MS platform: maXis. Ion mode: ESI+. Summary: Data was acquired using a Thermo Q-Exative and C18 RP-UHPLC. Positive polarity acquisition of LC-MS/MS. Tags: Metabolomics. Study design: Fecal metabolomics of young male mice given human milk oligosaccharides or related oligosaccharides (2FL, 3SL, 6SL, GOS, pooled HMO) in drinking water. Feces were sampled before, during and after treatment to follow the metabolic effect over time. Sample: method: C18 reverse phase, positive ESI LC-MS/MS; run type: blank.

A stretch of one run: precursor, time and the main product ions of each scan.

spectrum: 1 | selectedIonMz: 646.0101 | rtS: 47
644.111;0.07 / 644.008;1.00 / 620.349;0.08 / 612.737;0.08 / 602.023;0.07 / 592.259;0.08 / 590.745;0.08 / 583.938;0.07 /
574.799;0.08 / 566.943;0.07 / 557.788;0.08 / 549.793;0.12 / 549.036;0.09 / 538.285;0.10 / 536.777;0.08 / 525.817;0.08 /
520.688;0.10 / 520.076;0.08 / 518.753;0.10 / 514.965;0.10 / 510.778;0.09 / 504.432;0.07 / 465.714;0.08 / 461.925;0.09 /
455.823;0.08 / 449.828;0.10 / 440.321;0.07 / 432.890;0.11 / 430.837;0.07 / 424.125;0.09 / 404.354;0.07 / 398.840;0.07 /
334.858;0.09 / 310.891;0.10 / 174.041;0.07 / 110.998;0.13
$$$$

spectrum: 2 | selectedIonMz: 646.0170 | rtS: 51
644.221;0.08 / 644.010;1.00 / 622.029;0.11 / 618.706;0.08 / 602.906;0.10 / 601.252;0.09 / 599.840;0.08 / 579.268;0.09 /
558.234;0.09 / 556.718;0.08 / 538.880;0.08 / 532.828;0.07 / 515.020;0.12 / 514.817;0.15 / 511.232;0.07 / 500.297;0.08 /
499.808;0.11 / 471.850;0.08 / 462.788;0.08 / 462.238;0.11 / 444.926;0.09 / 441.102;0.12 / 439.812;0.08 / 439.433;0.15 /
437.851;0.08 / 429.822;0.10 / 419.902;0.07 / 402.828;0.10 / 394.833;0.08 / 384.957;0.07 / 383.850;0.08 / 374.936;0.11 /
326.939;0.08 / 179.001;0.09 / 132.987;0.09 / 124.033;0.11
$$$$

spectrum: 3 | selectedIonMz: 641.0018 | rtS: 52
624.912;0.44 / 602.028;1.00 / 598.424;0.54 / 594.132;0.49 / 582.014;0.76 / 579.680;0.51 / 568.771;0.53 / 562.771;0.57 /
540.764;0.70 / 535.268;0.50 / 531.366;0.78 / 528.766;0.63 / 527.186;0.45 / 518.938;0.53 / 518.780;0.46 / 516.776;0.52 /
508.840;0.54 / 507.262;0.47 / 496.299;0.63 / 487.815;0.67 / 477.903;0.54 / 474.139;0.51 / 440.822;0.45 / 428.853;0.96 /
417.836;0.59 / 414.960;0.55 / 392.986;0.53 / 391.262;0.46 / 389.337;0.61 / 375.345;0.47 / 351.872;0.59 / 349.906;0.52 /
320.889;0.47 / 262.881;0.66 / 233.794;0.56 / 91.085;0.55
$$$$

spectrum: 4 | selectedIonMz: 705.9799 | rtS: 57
705.986;0.29 / 685.974;0.07 / 684.990;0.06 / 683.950;0.08 / 653.707;0.06 / 646.007;0.12 / 645.008;0.20 / 644.171;0.08 /
644.113;0.07 / 644.009;1.00 / 641.988;0.07 / 631.310;0.09 / 622.019;0.09 / 609.268;0.11 / 607.685;0.11 / 603.043;0.07 /
602.086;0.09 / 602.025;0.08 / 585.399;0.09 / 582.779;0.07 / 581.798;0.08 / 571.339;0.09 / 543.769;0.08 / 538.774;0.07 /
530.093;0.15 / 529.164;0.08 / 515.421;0.07 / 473.715;0.08 / 455.976;0.07 / 431.923;0.06 / 378.003;0.07 / 366.855;0.08 /
355.199;0.06 / 354.050;0.10 / 206.969;0.10 / 153.060;0.08
$$$$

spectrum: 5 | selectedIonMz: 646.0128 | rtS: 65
644.131;0.07 / 644.010;1.00 / 624.266;0.08 / 622.762;0.12 / 622.018;0.07 / 608.832;0.08 / 595.306;0.09 / 573.741;0.06 /
570.769;0.08 / 550.259;0.08 / 545.792;0.07 / 544.951;0.06 / 536.851;0.08 / 535.411;0.07 / 534.822;0.07 / 521.727;0.09 /
516.821;0.06 / 514.803;0.07 / 512.787;0.08 / 508.817;0.12 / 507.814;0.06 / 494.485;0.12 / 475.750;0.07 / 458.743;0.07 /
457.212;0.06 / 456.774;0.07 / 453.123;0.07 / 435.844;0.09 / 428.320;0.08 / 417.811;0.07 / 417.141;0.06 / 416.374;0.08 /
411.388;0.10 / 368.868;0.06 / 360.863;0.06 / 95.088;0.12
$$$$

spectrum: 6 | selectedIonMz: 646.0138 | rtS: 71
646.011;0.09 / 644.141;0.08 / 644.011;1.00 / 642.361;0.12 / 609.705;0.07 / 543.783;0.07 / 533.742;0.08 / 532.824;0.08 /
530.790;0.10 / 528.456;0.10 / 524.729;0.07 / 520.253;0.09 / 518.921;0.10 / 512.830;0.07 / 510.841;0.07 / 493.778;0.07 /
479.065;0.11 / 475.278;0.14 / 474.845;0.08 / 473.953;0.08 / 471.839;0.08 / 468.369;0.09 / 466.835;0.07 / 466.199;0.09 /
452.375;0.08 / 447.421;0.10 / 445.409;0.07 / 443.464;0.08 / 430.833;0.09 / 407.358;0.06 / 400.832;0.07 / 381.377;0.08 /
347.983;0.07 / 282.903;0.10 / 278.869;0.07 / 185.027;0.11
$$$$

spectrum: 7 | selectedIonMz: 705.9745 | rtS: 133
705.984;0.23 / 703.965;0.09 / 647.005;0.08 / 645.998;0.09 / 645.008;0.15 / 644.343;0.09 / 644.006;1.00 / 634.691;0.10 /
629.697;0.08 / 626.762;0.08 / 623.239;0.08 / 621.756;0.08 / 614.308;0.08 / 612.801;0.08 / 606.548;0.09 / 603.028;0.08 /
602.020;0.17 / 594.874;0.13 / 588.694;0.08 / 562.021;0.08 / 550.772;0.11 / 539.993;0.09 / 538.036;0.10 / 535.742;0.09 /
515.439;0.08 / 510.972;0.09 / 507.213;0.10 / 503.303;0.09 / 483.447;0.11 / 472.876;0.09 / 448.855;0.09 / 430.829;0.08 /
314.850;0.12 / 289.887;0.12 / 86.101;0.13 / 84.911;0.09
$$$$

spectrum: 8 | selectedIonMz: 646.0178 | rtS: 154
646.020;0.11 / 644.080;0.20 / 644.008;1.00 / 643.758;0.12 / 639.227;0.10 / 629.733;0.10 / 576.741;0.10 / 576.006;0.12 /
565.884;0.12 / 552.870;0.10 / 547.754;0.10 / 535.305;0.10 / 532.797;0.10 / 530.977;0.11 / 515.038;0.10 / 513.785;0.11 /
504.084;0.10 / 503.482;0.10 / 492.816;0.10 / 489.798;0.09 / 488.892;0.15 / 483.290;0.09 / 480.824;0.13 / 467.462;0.10 /
447.850;0.10 / 435.840;0.10 / 434.874;0.09 / 415.438;0.13 / 374.933;0.09 / 362.070;0.13 / 359.249;0.10 / 215.072;0.09 /
193.945;0.10 / 158.967;0.12 / 143.045;0.10 / 112.048;0.12
$$$$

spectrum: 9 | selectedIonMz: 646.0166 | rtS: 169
644.009;1.00 / 622.078;0.07 / 578.288;0.07 / 573.732;0.09 / 564.734;0.07 / 539.434;0.07 / 533.219;0.07 / 530.917;0.07 /
528.775;0.07 / 519.351;0.07 / 517.287;0.07 / 510.806;0.07 / 508.727;0.07 / 507.813;0.07 / 507.343;0.09 / 500.813;0.07 /
494.848;0.07 / 489.863;0.09 / 489.005;0.09 / 462.532;0.09 / 461.510;0.08 / 458.445;0.12 / 456.936;0.07 / 456.827;0.07 /
443.309;0.08 / 441.845;0.09 / 396.871;0.07 / 380.853;0.08 / 375.861;0.08 / 362.887;0.08 / 341.905;0.08 / 329.879;0.08 /
308.156;0.10 / 302.937;0.10 / 202.212;0.07 / 136.059;0.08
$$$$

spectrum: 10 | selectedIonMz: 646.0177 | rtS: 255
644.009;1.00 / 626.315;0.13 / 607.244;0.11 / 595.097;0.11 / 584.332;0.10 / 564.253;0.10 / 553.196;0.09 / 527.830;0.14 /
521.405;0.13 / 519.495;0.09 / 517.500;0.11 / 509.248;0.11 / 502.960;0.10 / 500.137;0.10 / 490.819;0.11 / 490.400;0.10 /
483.181;0.10 / 480.297;0.10 / 473.836;0.10 / 470.118;0.11 / 465.281;0.11 / 460.836;0.11 / 457.824;0.11 / 454.949;0.11 /
454.864;0.10 / 452.815;0.10 / 439.208;0.09 / 431.221;0.11 / 411.908;0.11 / 393.901;0.09 / 345.037;0.11 / 337.365;0.14 /
330.157;0.09 / 261.121;0.11 / 171.111;0.10 / 60.048;0.16
$$$$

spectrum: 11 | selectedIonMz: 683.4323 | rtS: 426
683.433;1.00 / 640.232;0.04 / 628.396;0.05 / 622.996;0.05 / 597.836;0.04 / 597.328;0.04 / 588.797;0.04 / 582.753;0.05 /
566.735;0.04 / 546.145;0.04 / 497.997;0.05 / 495.180;0.04 / 484.799;0.04 / 456.779;0.04 / 447.509;0.04 / 442.828;0.05 /
436.903;0.04 / 430.883;0.05 / 429.353;0.05 / 422.923;0.05 / 419.834;0.04 / 415.357;0.04 / 410.340;0.05 / 408.289;0.05 /
390.233;0.04 / 375.206;0.06 / 366.880;0.04 / 360.973;0.05 / 345.248;0.05 / 345.203;0.05 / 337.176;0.04 / 301.139;0.04 /
275.091;0.04 / 260.078;0.05 / 243.116;0.04 / 127.040;0.05
$$$$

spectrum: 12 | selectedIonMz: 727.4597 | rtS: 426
727.460;1.00 / 724.498;0.05 / 662.740;0.04 / 644.681;0.04 / 609.485;0.04 / 595.355;0.05 / 580.676;0.04 / 574.247;0.04 /
566.801;0.04 / 557.746;0.04 / 551.342;0.04 / 550.780;0.04 / 534.878;0.04 / 518.780;0.04 / 508.002;0.03 / 507.460;0.04 /
494.808;0.05 / 480.816;0.04 / 474.919;0.03 / 465.127;0.04 / 457.085;0.04 / 456.260;0.04 / 420.241;0.04 / 409.861;0.06 /
406.828;0.05 / 399.134;0.04 / 378.900;0.04 / 357.263;0.04 / 337.173;0.03 / 323.269;0.05 / 301.161;0.04 / 301.135;0.04 /
195.129;0.05 / 155.911;0.04 / 147.081;0.04 / 119.050;0.04
$$$$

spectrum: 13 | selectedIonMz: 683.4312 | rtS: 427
683.432;1.00 / 641.304;0.03 / 612.270;0.03 / 611.828;0.04 / 607.704;0.02 / 598.536;0.03 / 597.334;0.03 / 595.772;0.02 /
588.332;0.03 / 583.218;0.03 / 552.771;0.03 / 530.441;0.02 / 518.961;0.03 / 514.791;0.03 / 513.929;0.03 / 509.270;0.03 /
496.862;0.02 / 488.804;0.03 / 481.217;0.02 / 447.143;0.02 / 432.725;0.03 / 421.440;0.03 / 415.219;0.03 / 413.883;0.03 /
396.834;0.03 / 389.864;0.03 / 385.175;0.03 / 382.146;0.03 / 379.136;0.03 / 361.185;0.03 / 345.236;0.03 / 343.864;0.03 /
332.879;0.03 / 332.401;0.03 / 263.126;0.02 / 208.984;0.03
$$$$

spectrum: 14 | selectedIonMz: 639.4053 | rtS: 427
639.406;1.00 / 619.765;0.02 / 612.802;0.02 / 554.291;0.02 / 553.285;0.02 / 553.159;0.02 / 509.795;0.03 / 495.595;0.02 /
488.808;0.02 / 481.814;0.02 / 467.836;0.02 / 450.234;0.02 / 432.861;0.03 / 429.852;0.02 / 426.831;0.03 / 417.332;0.03 /
412.800;0.03 / 394.327;0.03 / 390.999;0.02 / 387.673;0.02 / 375.243;0.03 / 360.226;0.02 / 359.200;0.02 / 358.237;0.03 /
352.947;0.03 / 344.934;0.03 / 324.851;0.02 / 301.145;0.03 / 300.886;0.02 / 292.904;0.02 / 255.870;0.02 / 221.184;0.02 /
216.125;0.03 / 216.099;0.03 / 146.020;0.03 / 112.048;0.03
$$$$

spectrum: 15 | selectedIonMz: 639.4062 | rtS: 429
639.406;1.00 / 637.393;0.04 / 622.138;0.04 / 618.390;0.04 / 583.118;0.03 / 562.022;0.03 / 556.268;0.03 / 532.769;0.04 /
526.844;0.04 / 512.789;0.03 / 506.574;0.04 / 464.797;0.03 / 464.312;0.04 / 459.195;0.04 / 429.040;0.04 / 426.840;0.03 /
420.787;0.03 / 420.176;0.04 / 398.372;0.04 / 388.342;0.04 / 380.845;0.04 / 376.868;0.03 / 368.147;0.03 / 363.177;0.03 /
360.048;0.04 / 357.220;0.06 / 315.185;0.03 / 301.152;0.04 / 297.066;0.03 / 274.889;0.03 / 271.155;0.04 / 265.126;0.03 /
248.211;0.03 / 169.057;0.03 / 121.062;0.04 / 111.044;0.03
$$$$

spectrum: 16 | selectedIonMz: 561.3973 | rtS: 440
561.396;1.00 / 538.216;0.09 / 490.727;0.12 / 466.796;0.13 / 445.191;0.09 / 436.804;0.10 / 428.830;0.10 / 427.268;0.09 /
415.187;0.11 / 408.784;0.10 / 407.338;0.13 / 398.825;0.13 / 395.900;0.12 / 388.879;0.10 / 386.761;0.10 / 382.855;0.14 /
380.881;0.11 / 359.242;0.11 / 337.104;0.10 / 332.883;0.11 / 332.245;0.10 / 331.883;0.14 / 321.185;0.10 / 309.050;0.09 /
308.383;0.13 / 301.137;0.12 / 295.154;0.10 / 288.917;0.16 / 283.282;0.10 / 280.924;0.14 / 278.909;0.09 / 240.945;0.10 /
240.915;0.13 / 175.034;0.11 / 163.012;0.10 / 108.081;0.10
$$$$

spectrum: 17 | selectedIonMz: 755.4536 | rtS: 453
755.451;1.00 / 692.707;0.10 / 682.709;0.09 / 679.093;0.10 / 657.219;0.10 / 653.916;0.08 / 652.468;0.12 / 648.832;0.11 /
645.050;0.11 / 631.140;0.08 / 622.023;0.09 / 595.423;0.12 / 576.755;0.08 / 563.276;0.09 / 550.750;0.10 / 545.105;0.09 /
532.775;0.12 / 500.084;0.08 / 497.283;0.08 / 492.785;0.08 / 436.069;0.08 / 417.219;0.08 / 410.775;0.09 / 353.014;0.12 /
344.882;0.10 / 325.181;0.09 / 298.098;0.10 / 269.126;0.10 / 235.152;0.12 / 201.052;0.11 / 183.150;0.10 / 156.102;0.11 /
148.973;0.10 / 136.059;0.08 / 133.984;0.13 / 131.053;0.12
$$$$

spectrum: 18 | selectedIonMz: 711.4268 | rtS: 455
711.427;1.00 / 698.212;0.09 / 645.398;0.09 / 640.747;0.11 / 625.321;0.08 / 622.039;0.09 / 598.755;0.08 / 572.252;0.09 /
559.268;0.10 / 549.770;0.12 / 540.769;0.10 / 520.834;0.09 / 518.273;0.09 / 517.812;0.08 / 512.789;0.10 / 512.740;0.16 /
507.935;0.09 / 504.763;0.08 / 481.234;0.08 / 457.114;0.10 / 445.820;0.09 / 414.798;0.09 / 411.122;0.11 / 410.308;0.10 /
409.210;0.09 / 355.229;0.09 / 351.175;0.08 / 329.122;0.10 / 325.880;0.11 / 322.244;0.10 / 260.118;0.09 / 240.919;0.08 /
165.052;0.11 / 165.013;0.10 / 143.133;0.12 / 140.965;0.10
$$$$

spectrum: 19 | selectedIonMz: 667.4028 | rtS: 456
667.400;1.00 / 622.020;0.08 / 603.190;0.09 / 565.732;0.08 / 561.357;0.07 / 540.774;0.08 / 534.753;0.07 / 533.777;0.08 /
515.327;0.07 / 509.127;0.08 / 477.786;0.08 / 475.010;0.08 / 464.840;0.09 / 452.781;0.08 / 407.976;0.08 / 403.303;0.09 /
396.090;0.07 / 368.906;0.08 / 365.197;0.07 / 365.136;0.07 / 359.245;0.08 / 359.023;0.08 / 357.229;0.10 / 353.179;0.08 /
343.212;0.09 / 332.886;0.08 / 327.213;0.07 / 317.246;0.07 / 287.105;0.07 / 286.149;0.10 / 218.946;0.08 / 191.065;0.09 /
164.918;0.10 / 141.120;0.11 / 139.071;0.08 / 125.025;0.10
$$$$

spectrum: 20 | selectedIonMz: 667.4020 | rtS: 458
667.399;1.00 / 664.473;0.12 / 611.862;0.08 / 597.758;0.09 / 587.783;0.09 / 577.361;0.09 / 577.290;0.08 / 570.698;0.07 /
568.776;0.07 / 560.722;0.07 / 535.066;0.08 / 534.795;0.08 / 528.798;0.07 / 517.979;0.08 / 494.012;0.07 / 465.225;0.07 /
458.816;0.07 / 447.875;0.10 / 436.824;0.07 / 424.805;0.08 / 420.812;0.07 / 405.730;0.13 / 403.255;0.08 / 399.822;0.07 /
390.859;0.08 / 373.233;0.07 / 357.232;0.07 / 346.856;0.08 / 345.225;0.11 / 329.240;0.09 / 311.227;0.11 / 221.001;0.11 /
217.841;0.08 / 145.096;0.07 / 133.086;0.07 / 89.061;0.09
$$$$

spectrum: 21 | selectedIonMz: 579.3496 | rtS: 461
579.348;1.00 / 576.412;0.36 / 537.184;0.09 / 534.345;0.09 / 510.743;0.11 / 504.098;0.10 / 483.138;0.09 / 450.365;0.09 /
441.228;0.09 / 390.858;0.11 / 390.795;0.13 / 385.859;0.09 / 382.819;0.09 / 376.274;0.09 / 350.861;0.09 / 343.057;0.09 /
341.656;0.12 / 330.893;0.09 / 321.895;0.10 / 321.239;0.09 / 319.897;0.09 / 313.878;0.09 / 301.136;0.17 / 296.197;0.11 /
293.187;0.11 / 282.843;0.08 / 246.067;0.08 / 245.111;0.09 / 243.089;0.10 / 240.924;0.08 / 235.115;0.09 / 226.963;0.10 /
159.971;0.10 / 158.962;0.09 / 141.062;0.11 / 133.024;0.12
$$$$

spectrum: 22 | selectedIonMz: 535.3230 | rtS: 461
535.323;1.00 / 533.382;0.08 / 532.399;0.10 / 482.024;0.08 / 479.492;0.07 / 449.210;0.10 / 420.335;0.06 / 413.803;0.07 /
389.891;0.07 / 380.210;0.08 / 371.086;0.08 / 364.825;0.07 / 360.366;0.07 / 359.249;0.06 / 358.173;0.07 / 343.231;0.06 /
335.070;0.07 / 321.192;0.10 / 317.158;0.07 / 301.054;0.08 / 285.239;0.09 / 285.172;0.10 / 267.157;0.06 / 258.107;0.06 /
243.120;0.06 / 240.924;0.08 / 227.119;0.07 / 217.083;0.09 / 211.139;0.06 / 199.100;0.09 / 173.012;0.07 / 154.020;0.08 /
152.051;0.08 / 141.965;0.06 / 140.079;0.07 / 119.099;0.08
$$$$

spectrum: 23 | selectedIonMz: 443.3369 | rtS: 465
443.335;1.00 / 441.261;0.11 / 439.013;0.09 / 425.039;0.09 / 421.236;0.09 / 399.278;0.09 / 385.878;0.10 / 374.256;0.09 /
368.880;0.14 / 360.855;0.11 / 359.182;0.11 / 351.284;0.12 / 348.139;0.10 / 338.203;0.11 / 337.078;0.11 / 329.078;0.10 /
311.193;0.09 / 305.892;0.12 / 304.191;0.10 / 302.885;0.12 / 297.224;0.15 / 275.734;0.11 / 269.155;0.12 / 258.139;0.12 /
224.058;0.09 / 211.099;0.10 / 207.138;0.13 / 189.163;0.10 / 188.027;0.11 / 174.992;0.12 / 158.964;0.09 / 149.128;0.12 /
148.995;0.19 / 143.023;0.11 / 117.065;0.12 / 110.107;0.10
$$$$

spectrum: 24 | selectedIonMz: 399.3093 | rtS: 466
399.307;1.00 / 397.326;0.16 / 396.660;0.10 / 364.874;0.08 / 360.947;0.15 / 359.252;0.09 / 359.200;0.08 / 355.205;0.09 /
347.994;0.09 / 343.232;0.13 / 334.925;0.10 / 329.887;0.08 / 313.878;0.08 / 311.186;0.10 / 300.913;0.08 / 296.878;0.08 /
293.183;0.08 / 289.945;0.10 / 289.123;0.10 / 282.940;0.10 / 279.228;0.09 / 247.929;0.10 / 245.061;0.08 / 212.923;0.08 /
209.114;0.08 / 198.178;0.09 / 181.162;0.10 / 181.098;0.11 / 179.113;0.09 / 178.996;0.09 / 177.984;0.09 / 173.177;0.11 /
171.139;0.10 / 170.070;0.13 / 161.094;0.09 / 150.103;0.08
$$$$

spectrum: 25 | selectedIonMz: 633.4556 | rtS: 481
633.452;1.00 / 602.473;0.08 / 539.328;0.08 / 538.170;0.08 / 474.845;0.09 / 458.795;0.09 / 416.858;0.10 / 400.844;0.11 /
380.121;0.09 / 375.291;0.08 / 371.113;0.10 / 361.865;0.08 / 359.250;0.10 / 351.246;0.22 / 335.285;0.08 / 322.916;0.09 /
321.906;0.09 / 318.203;0.08 / 312.123;0.12 / 301.141;0.09 / 292.034;0.10 / 284.877;0.10 / 258.929;0.09 / 253.073;0.12 /
244.936;0.10 / 233.102;0.08 / 233.080;0.09 / 232.901;0.10 / 226.953;0.10 / 216.924;0.09 / 169.047;0.09 / 164.929;0.12 /
161.059;0.08 / 158.963;0.12 / 135.040;0.09 / 96.042;0.10
$$$$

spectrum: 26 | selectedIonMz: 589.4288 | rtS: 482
589.425;1.00 / 574.795;0.05 / 559.132;0.07 / 515.124;0.05 / 514.199;0.05 / 512.321;0.05 / 483.208;0.05 / 476.788;0.05 /
449.854;0.05 / 431.878;0.06 / 413.969;0.05 / 412.372;0.05 / 406.853;0.09 / 401.167;0.06 / 399.274;0.06 / 396.771;0.06 /
392.841;0.05 / 383.216;0.06 / 362.864;0.06 / 344.897;0.05 / 333.268;0.05 / 333.195;0.05 / 327.195;0.05 / 325.245;0.05 /
317.201;0.07 / 315.729;0.08 / 300.902;0.06 / 290.999;0.05 / 240.924;0.06 / 231.091;0.05 / 208.152;0.05 / 181.082;0.05 /
180.897;0.06 / 162.995;0.05 / 140.910;0.05 / 96.934;0.06
$$$$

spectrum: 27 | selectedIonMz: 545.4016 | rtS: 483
545.402;1.00 / 543.301;0.05 / 458.799;0.04 / 431.118;0.05 / 429.193;0.05 / 428.867;0.06 / 417.170;0.04 / 414.199;0.07 /
395.979;0.06 / 383.243;0.06 / 378.815;0.06 / 371.071;0.06 / 370.152;0.04 / 347.215;0.06 / 343.223;0.05 / 329.273;0.05 /
329.085;0.07 / 327.228;0.08 / 324.869;0.06 / 318.200;0.05 / 316.857;0.06 / 310.954;0.05 / 303.183;0.04 / 301.146;0.05 /
293.115;0.05 / 265.939;0.06 / 256.265;0.05 / 240.931;0.06 / 222.905;0.04 / 220.933;0.06 / 213.007;0.07 / 184.978;0.05 /
171.808;0.07 / 140.962;0.04 / 135.089;0.04 / 135.001;0.05
$$$$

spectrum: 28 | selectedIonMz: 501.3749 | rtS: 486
501.375;1.00 / 495.074;0.08 / 462.460;0.07 / 454.157;0.07 / 440.810;0.07 / 438.836;0.08 / 432.969;0.05 / 430.235;0.05 /
422.838;0.08 / 417.844;0.07 / 402.841;0.06 / 363.277;0.07 / 363.065;0.06 / 362.872;0.05 / 361.200;0.05 / 360.853;0.05 /
342.914;0.07 / 325.281;0.05 / 314.026;0.08 / 313.191;0.05 / 301.890;0.07 / 301.130;0.06 / 300.887;0.07 / 294.936;0.11 /
294.878;0.06 / 284.300;0.07 / 251.022;0.09 / 209.016;0.05 / 200.929;0.06 / 189.152;0.07 / 184.068;0.05 / 174.038;0.08 /
173.009;0.05 / 164.917;0.08 / 149.126;0.05 / 136.932;0.08
$$$$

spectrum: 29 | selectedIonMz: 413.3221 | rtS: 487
413.322;1.00 / 411.310;0.06 / 399.111;0.07 / 398.290;0.09 / 395.320;0.07 / 395.130;0.06 / 388.253;0.07 / 387.196;0.09 /
354.070;0.11 / 345.233;0.06 / 344.211;0.07 / 343.223;0.07 / 343.157;0.06 / 338.203;0.08 / 329.912;0.06 / 313.201;0.06 /
301.139;0.10 / 297.159;0.07 / 286.089;0.08 / 282.867;0.07 / 273.129;0.07 / 269.302;0.09 / 266.783;0.07 / 243.092;0.06 /
240.919;0.14 / 219.093;0.06 / 219.061;0.06 / 218.940;0.07 / 210.909;0.07 / 207.089;0.06 / 185.133;0.08 / 150.069;0.08 /
146.078;0.08 / 136.119;0.06 / 136.061;0.07 / 133.006;0.07
$$$$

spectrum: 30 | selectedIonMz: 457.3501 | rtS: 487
457.345;1.00 / 455.327;0.09 / 455.297;0.11 / 446.354;0.09 / 439.293;0.11 / 430.281;0.09 / 413.245;0.10 / 407.816;0.10 /
394.024;0.09 / 387.822;0.08 / 381.246;0.11 / 369.254;0.10 / 359.242;0.09 / 359.046;0.10 / 344.218;0.09 / 341.223;0.11 /
337.181;0.08 / 327.227;0.10 / 323.259;0.09 / 301.134;0.09 / 287.119;0.10 / 273.925;0.08 / 256.256;0.13 / 236.734;0.11 /
234.114;0.09 / 231.055;0.09 / 227.203;0.11 / 223.205;0.11 / 205.006;0.09 / 203.058;0.08 / 201.210;0.09 / 200.202;0.10 /
180.897;0.11 / 157.080;0.10 / 142.938;0.09 / 107.087;0.11
$$$$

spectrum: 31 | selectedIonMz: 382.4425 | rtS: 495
382.440;1.00 / 371.266;0.06 / 339.228;0.06 / 337.213;0.06 / 335.187;0.07 / 331.221;0.08 / 323.162;0.05 / 323.034;0.06 /
317.208;0.06 / 313.200;0.06 / 312.221;0.07 / 301.137;0.06 / 286.156;0.06 / 283.198;0.05 / 265.007;0.06 / 243.067;0.07 /
238.726;0.07 / 233.156;0.05 / 227.056;0.07 / 226.128;0.08 / 225.131;0.06 / 221.980;0.10 / 215.256;0.07 / 214.251;0.10 /
212.238;0.06 / 205.143;0.06 / 185.008;0.07 / 173.095;0.06 / 164.927;0.06 / 158.939;0.08 / 152.875;0.07 / 142.162;0.08 /
133.066;0.08 / 129.049;0.07 / 123.008;0.08 / 82.930;0.08
$$$$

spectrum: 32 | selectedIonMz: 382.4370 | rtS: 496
382.439;1.00 / 370.975;0.07 / 363.095;0.08 / 359.246;0.05 / 355.214;0.10 / 341.171;0.06 / 336.170;0.07 / 334.324;0.06 /
329.197;0.06 / 323.319;0.07 / 315.235;0.07 / 309.281;0.06 / 303.248;0.10 / 297.070;0.09 / 295.188;0.08 / 283.211;0.09 /
260.900;0.07 / 246.189;0.05 / 245.123;0.07 / 243.104;0.08 / 242.915;0.08 / 228.057;0.10 / 215.255;0.08 / 215.116;0.09 /
214.249;0.25 / 212.244;0.05 / 209.188;0.10 / 205.051;0.09 / 186.219;0.10
$$$$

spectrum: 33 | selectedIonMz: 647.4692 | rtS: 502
647.467;1.00 / 644.500;0.11 / 644.024;0.14 / 619.118;0.09 / 568.218;0.08 / 557.193;0.08 / 525.067;0.10 / 492.230;0.08 /
461.264;0.08 / 438.189;0.09 / 367.263;0.09 / 355.271;0.07 / 351.248;0.10 / 345.281;0.07 / 345.238;0.10 / 343.227;0.08 /
337.126;0.09 / 337.100;0.08 / 332.894;0.08 / 332.811;0.09 / 331.883;0.09 / 329.172;0.14 / 327.231;0.22 / 321.277;0.07 /
321.250;0.08 / 315.154;0.13 / 311.246;0.08 / 301.213;0.29 / 301.135;0.09 / 286.907;0.11 / 273.123;0.09 / 271.971;0.08 /
267.062;0.07 / 257.243;0.08 / 248.167;0.11 / 164.924;0.10
$$$$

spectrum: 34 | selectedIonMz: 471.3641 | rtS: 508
471.366;1.00 / 469.312;0.07 / 433.230;0.06 / 411.267;0.06 / 403.112;0.06 / 401.234;0.06 / 391.180;0.06 / 383.948;0.06 /
360.158;0.06 / 359.223;0.06 / 357.184;0.09 / 352.152;0.07 / 349.341;0.08 / 348.825;0.06 / 343.263;0.06 / 343.220;0.06 /
327.289;0.06 / 288.809;0.07 / 273.169;0.08 / 270.246;0.08 / 257.083;0.05 / 233.123;0.06 / 222.911;0.07 / 220.942;0.06 /
218.934;0.07 / 217.082;0.07 / 200.967;0.07 / 200.926;0.10 / 178.905;0.07 / 176.909;0.07 / 141.085;0.07 / 140.067;0.07 /
135.119;0.07 / 118.995;0.06 / 98.101;0.07 / 93.073;0.09
$$$$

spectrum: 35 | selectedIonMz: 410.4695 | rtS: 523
410.471;1.00 / 381.343;0.07 / 380.966;0.06 / 373.234;0.06 / 345.245;0.05 / 340.874;0.06 / 340.217;0.05 / 328.239;0.05 /
327.229;0.10 / 326.886;0.05 / 295.130;0.06 / 282.840;0.05 / 275.969;0.05 / 257.201;0.06 / 250.216;0.06 / 243.287;0.05 /
242.289;0.10 / 241.276;0.04 / 240.924;0.05 / 240.270;0.05 / 225.086;0.05 / 218.073;0.05 / 217.079;0.05 / 215.261;0.04 /
214.257;0.17 / 206.120;0.06 / 191.030;0.06 / 187.126;0.05 / 186.222;0.05 / 174.986;0.05 / 164.927;0.05 / 143.080;0.06 /
132.969;0.05 / 124.091;0.06 / 120.056;0.06 / 105.072;0.05
$$$$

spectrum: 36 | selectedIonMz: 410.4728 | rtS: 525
410.473;1.00 / 393.300;0.05 / 377.308;0.05 / 367.179;0.05 / 362.812;0.06 / 352.227;0.05 / 351.254;0.06 / 349.301;0.06 /
345.821;0.05 / 344.234;0.06 / 329.742;0.05 / 327.223;0.11 / 323.245;0.05 / 313.234;0.05 / 301.213;0.08 / 298.137;0.06 /
294.311;0.07 / 243.288;0.10 / 242.282;0.15 / 241.103;0.05 / 240.921;0.05 / 231.100;0.05 / 223.901;0.05 / 222.910;0.05 /
214.255;0.15 / 210.087;0.06 / 209.096;0.05 / 204.125;0.05 / 199.072;0.06 / 186.221;0.06 / 184.888;0.05 / 176.912;0.06 /
172.991;0.05 / 124.089;0.07 / 123.118;0.06 / 110.108;0.07
$$$$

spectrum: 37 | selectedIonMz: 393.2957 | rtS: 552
393.296;0.22 / 391.214;0.08 / 391.170;0.06 / 379.193;0.06 / 345.244;0.06 / 336.163;0.05 / 289.214;0.05 / 281.171;0.07 /
281.120;0.06 / 280.165;0.05 / 272.152;0.05 / 267.156;0.05 / 257.080;0.06 / 238.093;0.06 / 228.265;0.06 / 221.155;0.08 /
209.019;0.05 / 206.119;0.11 / 202.085;0.07 / 193.018;0.05 / 189.092;0.06 / 184.891;0.06 / 179.121;0.07 / 167.068;0.07 /
167.037;0.05 / 157.067;0.06 / 150.945;0.06 / 150.026;0.12 / 149.024;1.00 / 135.068;0.07 / 132.985;0.07 / 124.088;0.06 /
122.042;0.07 / 121.029;0.05 / 98.975;0.06 / 90.977;0.06
$$$$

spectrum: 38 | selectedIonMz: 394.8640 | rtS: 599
393.216;0.61 / 392.250;0.72 / 391.471;0.70 / 380.318;1.00 / 379.182;0.65 / 354.207;0.60 / 348.261;0.91 / 323.257;0.84 /
322.253;0.66 / 314.170;0.66 / 303.223;0.66 / 292.323;0.65 / 267.137;0.65 / 266.903;0.64 / 266.251;0.76 / 265.162;0.61 /
263.097;0.78 / 256.061;0.60 / 254.134;0.74 / 251.163;0.80 / 249.051;0.66 / 237.097;0.75 / 206.111;0.79 / 203.109;0.71 /
189.141;0.60 / 184.890;0.96 / 164.080;0.68 / 158.972;0.84 / 153.055;0.65 / 150.098;0.70 / 150.056;0.66 / 141.021;0.84 /
135.103;0.80 / 132.985;0.83 / 123.041;0.64 / 107.973;0.99
$$$$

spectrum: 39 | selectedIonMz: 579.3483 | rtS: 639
579.349;1.00 / 577.376;0.16 / 535.443;0.14 / 533.357;0.11 / 436.010;0.12 / 414.150;0.11 / 406.207;0.13 / 404.086;0.11 /
387.210;0.12 / 373.235;0.13 / 358.955;0.12 / 344.221;0.17 / 339.186;0.11 / 328.225;0.16 / 321.131;0.14 / 307.992;0.14 /
287.145;0.15 / 284.819;0.13 / 273.178;0.11 / 272.964;0.19 / 272.223;0.15 / 265.003;0.11 / 262.942;0.11 / 233.080;0.14 /
227.023;0.11 / 214.078;0.12 / 213.059;0.10 / 184.981;0.10 / 177.189;0.12 / 168.894;0.11 / 153.015;0.14 / 123.043;0.11 /
122.042;0.15 / 119.084;0.13 / 108.955;0.20 / 90.974;0.15
$$$$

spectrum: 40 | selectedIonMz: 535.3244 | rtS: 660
535.321;1.00 / 533.438;0.08 / 531.397;0.07 / 527.377;0.07 / 489.325;0.10 / 459.821;0.07 / 454.792;0.07 / 430.284;0.08 /
427.164;0.09 / 406.775;0.07 / 401.289;0.09 / 401.151;0.13 / 400.290;0.07 / 391.144;0.10 / 384.184;0.07 / 354.981;0.09 /
351.227;0.09 / 341.181;0.09 / 324.847;0.09 / 298.977;0.10 / 285.074;0.07 / 261.998;0.09 / 255.050;0.07 / 245.094;0.09 /
239.054;0.08 / 231.087;0.08 / 230.984;0.11 / 221.013;0.08 / 205.005;0.09 / 199.094;0.09 / 193.040;0.07 / 162.997;0.18 /
158.960;0.07 / 141.071;0.07 / 135.005;0.07 / 113.129;0.09
$$$$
